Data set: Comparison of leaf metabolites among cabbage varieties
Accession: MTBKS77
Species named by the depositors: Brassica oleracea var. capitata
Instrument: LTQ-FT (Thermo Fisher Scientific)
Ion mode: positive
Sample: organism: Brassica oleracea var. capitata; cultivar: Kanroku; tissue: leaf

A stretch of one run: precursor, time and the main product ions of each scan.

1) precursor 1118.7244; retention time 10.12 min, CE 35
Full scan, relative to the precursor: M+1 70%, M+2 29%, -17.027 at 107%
624.4508  90.6; 680.5886  100.0

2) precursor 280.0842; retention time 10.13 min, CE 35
118.1051  100.0; 164.9506  5.0; 193.0604  5.9; 206.0083  12.6; 236.1800  7.5; 238.2474  8.0; 244.1453  21.6; 245.2629  7.4; 249.1153  13.8; 261.9733  18.6; 263.1545  7.3; 265.0796  7.3

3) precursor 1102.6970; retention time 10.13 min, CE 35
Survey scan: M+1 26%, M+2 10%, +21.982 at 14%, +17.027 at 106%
339.2267  10.7; 485.3004  16.6; 486.3203  15.4; 607.2457  13.1; 647.1792  33.1; 648.2590  24.1; 665.2607  100.0; 666.3030  65.1; 892.3552  7.9; 971.4459  9.1; 1043.3983  11.9; 1044.5291  19.0; 1083.6836  18.0; 1084.6843  36.5

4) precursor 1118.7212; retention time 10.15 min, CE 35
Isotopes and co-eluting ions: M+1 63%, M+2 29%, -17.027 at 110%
667.1829  59.6; 1100.9995  100.0

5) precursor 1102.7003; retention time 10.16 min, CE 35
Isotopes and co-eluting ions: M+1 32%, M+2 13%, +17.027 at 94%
485.2537  27.3; 486.2044  23.1; 608.2355  8.5; 647.3059  34.6; 648.3955  27.9; 665.1860  98.3; 666.2339  100.0; 892.4106  14.8; 893.4524  9.6; 971.4990  9.1; 989.4148  8.7; 1044.3943  34.0; 1083.8446  18.6; 1084.6316  47.7

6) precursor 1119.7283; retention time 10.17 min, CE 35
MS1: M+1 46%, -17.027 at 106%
763.1630  32.2; 1020.7333  31.4; 1059.4952  100.0

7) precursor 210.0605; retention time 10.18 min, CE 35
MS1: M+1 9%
174.9541  6.1; 192.9045  100.0

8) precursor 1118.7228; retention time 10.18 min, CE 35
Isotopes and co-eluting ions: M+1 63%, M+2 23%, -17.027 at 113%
666.4149  84.1; 1013.5051  100.0

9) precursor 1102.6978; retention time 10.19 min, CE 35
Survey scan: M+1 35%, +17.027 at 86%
339.1281  8.2; 485.3391  22.8; 486.3400  23.7; 607.2885  8.6; 647.3265  30.5; 648.3560  36.4; 665.2545  96.3; 666.3418  100.0; 891.5420  9.1; 892.4681  11.5; 971.4734  10.4; 1044.3943  23.9; 1083.7324  20.1; 1084.6533  41.0

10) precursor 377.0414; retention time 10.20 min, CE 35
307.9607  31.3; 308.9672  100.0

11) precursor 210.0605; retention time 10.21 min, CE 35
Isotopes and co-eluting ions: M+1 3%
175.0421  4.9; 192.9229  100.0

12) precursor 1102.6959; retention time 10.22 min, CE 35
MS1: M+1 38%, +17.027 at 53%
485.2089  19.7; 486.2211  19.3; 607.2760  6.6; 608.2936  9.6; 647.2539  31.4; 648.3350  24.6; 665.2819  100.0; 666.2957  78.6; 891.4406  7.4; 892.3774  16.7; 1043.4360  6.7; 1044.5054  23.5; 1083.5947  18.8; 1084.5438  45.8

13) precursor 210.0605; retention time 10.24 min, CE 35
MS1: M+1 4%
175.0884  5.5; 192.9723  100.0

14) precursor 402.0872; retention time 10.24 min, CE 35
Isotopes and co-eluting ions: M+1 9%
119.1524  39.6; 147.1183  28.7; 195.2067  19.1; 223.2709  74.1; 226.2220  30.3; 240.0148  37.2; 249.1734  72.6; 328.0385  38.1; 358.0298  100.0; 365.3426  36.5; 367.2719  11.1; 383.1489  50.3; 384.1265  45.3; 393.3059  56.0

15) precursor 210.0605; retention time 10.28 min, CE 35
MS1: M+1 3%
175.0430  5.4; 192.9158  100.0

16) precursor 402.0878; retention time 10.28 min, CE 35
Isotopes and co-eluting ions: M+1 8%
163.4151  21.9; 195.2948  61.4; 240.4595  19.9; 283.4873  41.1; 288.0386  35.3; 296.1609  100.0; 386.1718  76.4

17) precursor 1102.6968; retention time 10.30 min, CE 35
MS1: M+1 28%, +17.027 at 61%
485.3127  17.6; 486.2788  12.6; 607.3766  6.7; 647.2931  25.3; 648.3691  13.4; 665.2542  100.0; 666.3300  44.3; 891.6749  6.3; 892.4983  9.8; 971.4363  5.2; 1043.4152  13.1; 1044.4911  12.2; 1083.6941  23.7; 1084.6023  18.2

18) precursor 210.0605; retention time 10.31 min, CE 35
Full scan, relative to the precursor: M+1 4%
175.0230  6.4; 192.9908  100.0

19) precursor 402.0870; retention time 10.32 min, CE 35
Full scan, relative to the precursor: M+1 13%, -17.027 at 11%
228.9066  27.2; 252.2704  31.8; 267.8034  21.6; 283.7479  63.5; 286.2285  29.4; 330.0164  47.9; 334.9136  17.4; 342.2829  35.2; 357.0188  14.0; 357.7942  29.6; 371.9621  47.0; 384.0429  100.0; 386.0370  19.1; 387.2581  14.0

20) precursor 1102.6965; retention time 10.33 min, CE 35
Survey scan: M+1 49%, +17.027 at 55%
339.3199  7.5; 485.3034  23.6; 486.3015  16.2; 607.2896  9.6; 647.2451  28.3; 648.3280  9.5; 665.2758  100.0; 666.3073  44.6; 891.5826  10.4; 892.4092  9.4; 1043.3147  15.5; 1044.4158  12.3; 1083.6146  18.5; 1084.5073  23.5

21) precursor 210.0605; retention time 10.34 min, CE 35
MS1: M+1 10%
174.9327  5.6; 192.9283  100.0

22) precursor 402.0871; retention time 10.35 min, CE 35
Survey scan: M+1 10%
130.1296  9.0; 193.1000  12.4; 237.1081  6.3; 268.7268  28.7; 285.1162  11.7; 358.2387  21.0; 365.8365  13.0; 373.9704  9.7; 384.2121  100.0; 384.9943  22.8; 385.9400  9.0; 387.1647  29.2

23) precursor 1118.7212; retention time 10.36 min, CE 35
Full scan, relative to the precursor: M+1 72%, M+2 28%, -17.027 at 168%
1091.5781  100.0

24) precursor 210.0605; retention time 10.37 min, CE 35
175.0609  6.1; 192.9790  100.0

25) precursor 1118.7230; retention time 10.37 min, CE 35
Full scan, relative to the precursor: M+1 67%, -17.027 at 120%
668.4736  100.0

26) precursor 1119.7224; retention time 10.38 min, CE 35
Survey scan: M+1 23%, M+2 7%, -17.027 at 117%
663.9897  51.2; 927.1707  100.0; 1073.4841  82.3

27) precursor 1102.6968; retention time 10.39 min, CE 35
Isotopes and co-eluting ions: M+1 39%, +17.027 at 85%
485.2712  21.0; 486.2805  16.3; 536.2596  6.2; 607.2192  7.3; 647.2112  26.9; 648.3749  16.5; 665.2465  100.0; 666.3759  40.6; 892.2853  11.2; 893.2068  6.3; 1043.3845  13.0; 1044.3628  14.1; 1083.6060  17.7; 1084.5594  23.4

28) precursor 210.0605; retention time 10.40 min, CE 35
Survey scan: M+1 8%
174.9815  5.6; 192.9215  100.0

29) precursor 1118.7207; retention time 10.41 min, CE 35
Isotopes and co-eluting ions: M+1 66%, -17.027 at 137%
1059.9849  100.0

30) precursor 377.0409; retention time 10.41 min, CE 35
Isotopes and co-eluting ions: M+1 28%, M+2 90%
307.9975  29.0; 309.0085  100.0
